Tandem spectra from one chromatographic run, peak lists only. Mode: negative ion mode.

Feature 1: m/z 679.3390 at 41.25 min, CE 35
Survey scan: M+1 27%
<pre>
633.2844  1.00
635.3140  0.78
503.3863  0.68
661.1953  0.62
521.3813  0.20
617.4738  0.12
323.1530  0.11
647.2975  0.08
619.1359  0.07
593.1924  0.06
589.3059  0.06
648.2086  0.06
601.3306  0.06
643.3329  0.05
485.0510  0.04
414.2325  0.04
561.2692  0.04
632.6442  0.04
415.1780  0.04
505.3884  0.03
613.2234  0.03
591.1819  0.03
664.3409  0.02
373.2382  0.02
579.0304  0.02
307.2006  0.02
603.2185  0.02
</pre>

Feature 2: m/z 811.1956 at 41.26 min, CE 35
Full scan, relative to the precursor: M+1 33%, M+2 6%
<pre>
606.1438  1.00
605.1913  0.39
724.2181  0.32
767.1179  0.22
520.2271  0.22
767.8704  0.21
519.1118  0.11
604.5720  0.10
562.1835  0.08
635.4362  0.06
564.3195  0.06
722.8178  0.05
794.3113  0.04
793.2438  0.04
775.3679  0.04
649.2726  0.03
561.2451  0.03
779.9785  0.03
779.0357  0.03
563.1281  0.02
751.1602  0.02
631.3065  0.02
</pre>

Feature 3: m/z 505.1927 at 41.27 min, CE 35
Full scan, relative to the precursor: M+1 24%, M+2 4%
<pre>
487.2735  1.00
445.1720  0.63
235.1456  0.52
329.0967  0.41
174.9138  0.27
389.2730  0.24
161.0614  0.24
341.0012  0.24
342.1819  0.23
157.0634  0.17
193.0190  0.16
413.2107  0.14
387.1790  0.13
337.1300  0.12
469.2752  0.11
264.1974  0.11
246.2928  0.10
325.1960  0.09
195.1657  0.09
412.1580  0.07
390.1432  0.07
486.1790  0.07
459.2351  0.07
395.3703  0.06
461.5246  0.06
191.0247  0.06
430.4566  0.05
335.3132  0.04
425.2200  0.04
349.3499  0.04
164.9592  0.04
181.0123  0.04
394.2233  0.04
431.1339  0.04
475.1841  0.03
201.0666  0.03
</pre>

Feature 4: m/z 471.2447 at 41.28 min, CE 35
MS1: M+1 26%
<pre>
427.3544  1.00
383.0733  0.37
281.2282  0.34
193.1396  0.29
453.1640  0.26
425.2876  0.24
452.2488  0.20
237.1442  0.17
409.3910  0.16
365.3580  0.13
339.2554  0.12
369.0266  0.11
321.1645  0.11
429.2523  0.10
450.3882  0.08
443.2835  0.08
413.1251  0.06
301.0124  0.06
435.2427  0.06
308.0193  0.05
411.2066  0.05
149.0390  0.05
272.9485  0.05
347.2631  0.05
357.0935  0.04
297.0641  0.04
440.9829  0.04
387.0369  0.04
295.0642  0.04
380.2654  0.04
424.2097  0.04
307.0043  0.03
277.1780  0.03
209.9814  0.03
333.1125  0.03
258.2498  0.03
</pre>

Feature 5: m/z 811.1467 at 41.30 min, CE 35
<pre>
605.1745  1.00
723.1398  0.45
519.1628  0.43
766.9323  0.28
561.2312  0.17
766.2501  0.05
563.3221  0.04
477.1617  0.03
603.0185  0.02
585.1620  0.02
</pre>

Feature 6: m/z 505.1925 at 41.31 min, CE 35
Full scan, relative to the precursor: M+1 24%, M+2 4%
<pre>
487.3259  1.00
445.2726  0.95
341.1069  0.85
235.1186  0.62
193.1118  0.50
389.1182  0.42
175.0519  0.36
342.1093  0.32
486.1009  0.31
412.2378  0.30
329.1035  0.28
340.3009  0.28
157.0593  0.25
148.9973  0.22
388.4679  0.17
413.3467  0.17
160.9915  0.16
192.1122  0.16
387.2962  0.14
325.3255  0.14
469.1846  0.13
195.1664  0.13
390.0257  0.11
172.9994  0.10
395.1292  0.10
394.3223  0.09
461.3504  0.09
372.1298  0.07
337.1257  0.07
264.0430  0.07
307.3416  0.07
350.0516  0.06
373.1454  0.06
176.9819  0.06
150.0644  0.06
144.9720  0.05
</pre>

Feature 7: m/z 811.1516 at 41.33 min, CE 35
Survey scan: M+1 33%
<pre>
519.1540  1.00
605.1935  0.98
723.1581  0.95
766.9254  0.63
561.2047  0.38
563.1955  0.04
602.5627  0.04
793.3851  0.04
477.1845  0.03
649.0682  0.03
663.2494  0.03
721.6165  0.02
585.3580  0.02
603.2089  0.02
315.1669  0.02
724.9855  0.02
</pre>

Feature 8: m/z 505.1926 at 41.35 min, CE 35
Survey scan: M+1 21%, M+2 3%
<pre>
487.3287  1.00
341.1117  0.66
445.2332  0.50
235.1409  0.34
193.0889  0.32
389.1748  0.31
340.1732  0.29
412.2051  0.24
161.0456  0.24
174.9810  0.23
342.1484  0.23
412.9193  0.18
394.2227  0.17
329.2307  0.16
460.3201  0.16
443.0847  0.14
441.9943  0.13
486.0475  0.11
337.1726  0.11
390.1985  0.10
325.1615  0.09
350.3472  0.09
192.2232  0.09
157.0168  0.08
173.0471  0.08
461.2434  0.08
195.0674  0.07
429.1626  0.06
469.1918  0.05
379.9902  0.05
164.9867  0.05
180.9048  0.05
459.0648  0.05
349.0526  0.04
217.1345  0.04
371.0605  0.04
</pre>

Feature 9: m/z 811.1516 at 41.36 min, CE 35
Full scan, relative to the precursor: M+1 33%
<pre>
520.2110  1.00
724.2686  0.67
767.8613  0.60
562.1408  0.41
606.2933  0.39
519.1436  0.36
723.5881  0.33
767.1385  0.26
561.1556  0.20
477.1730  0.19
478.0208  0.17
605.0234  0.14
793.1920  0.13
691.2861  0.11
780.2148  0.10
650.0267  0.09
794.5311  0.08
649.1445  0.08
793.8766  0.07
636.1335  0.07
631.3510  0.07
736.6199  0.06
689.0526  0.06
725.6501  0.05
618.2155  0.04
726.4120  0.04
765.9510  0.04
602.8892  0.04
356.8578  0.03
315.0728  0.03
645.7599  0.03
768.7177  0.03
663.0529  0.03
673.4376  0.03
680.5070  0.03
403.0541  0.03
</pre>

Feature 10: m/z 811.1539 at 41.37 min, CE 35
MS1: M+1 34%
<pre>
519.1615  1.00
723.2014  0.96
605.1353  0.46
766.8424  0.42
561.1409  0.34
477.1826  0.06
603.0883  0.06
766.1671  0.05
663.1087  0.05
585.2369  0.04
648.9297  0.02
563.2626  0.02
</pre>

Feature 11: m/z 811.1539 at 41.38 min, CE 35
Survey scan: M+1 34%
<pre>
724.0963  1.00
520.2012  0.53
767.9408  0.45
519.2003  0.40
562.2709  0.23
477.0919  0.16
606.1808  0.15
561.4722  0.14
605.0712  0.10
767.2849  0.10
635.3715  0.10
650.2167  0.08
793.4991  0.07
631.2062  0.07
649.0851  0.06
691.5346  0.05
636.3930  0.05
544.9989  0.04
333.0142  0.04
690.7137  0.04
478.2552  0.04
613.3671  0.04
725.6536  0.04
663.6196  0.03
315.2121  0.03
673.3234  0.03
738.1214  0.03
678.1149  0.03
794.4202  0.03
627.3408  0.03
632.1375  0.02
339.1728  0.02
696.2758  0.02
300.0396  0.02
780.1028  0.02
</pre>

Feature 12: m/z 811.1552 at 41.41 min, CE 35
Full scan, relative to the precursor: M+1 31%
<pre>
724.2620  1.00
520.2371  0.94
519.4501  0.61
562.1638  0.42
767.5276  0.32
768.1424  0.24
478.1762  0.20
477.1019  0.20
650.2665  0.19
649.3231  0.16
793.2153  0.15
794.3027  0.14
315.0334  0.14
561.0179  0.10
604.1248  0.08
664.1846  0.07
636.4828  0.07
606.3187  0.07
691.1429  0.06
635.5056  0.06
605.2800  0.05
722.8788  0.05
564.0378  0.05
682.2379  0.05
300.1966  0.04
750.2394  0.04
725.4973  0.04
655.1563  0.04
780.4172  0.04
599.6642  0.03
500.9790  0.03
647.4528  0.03
631.3964  0.03
632.2803  0.03
713.5387  0.03
356.8766  0.03
</pre>

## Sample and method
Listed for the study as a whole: Petroselinum crispum, blank sample
Mass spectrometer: LTQ-FT (Thermo Fisher Scientific)
This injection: treatment: greenhouse grown; tissue: shoot; cultivar: Paramount; organism: Petroselinum crispum
Study: LC-MS analysis of parsley
Accession: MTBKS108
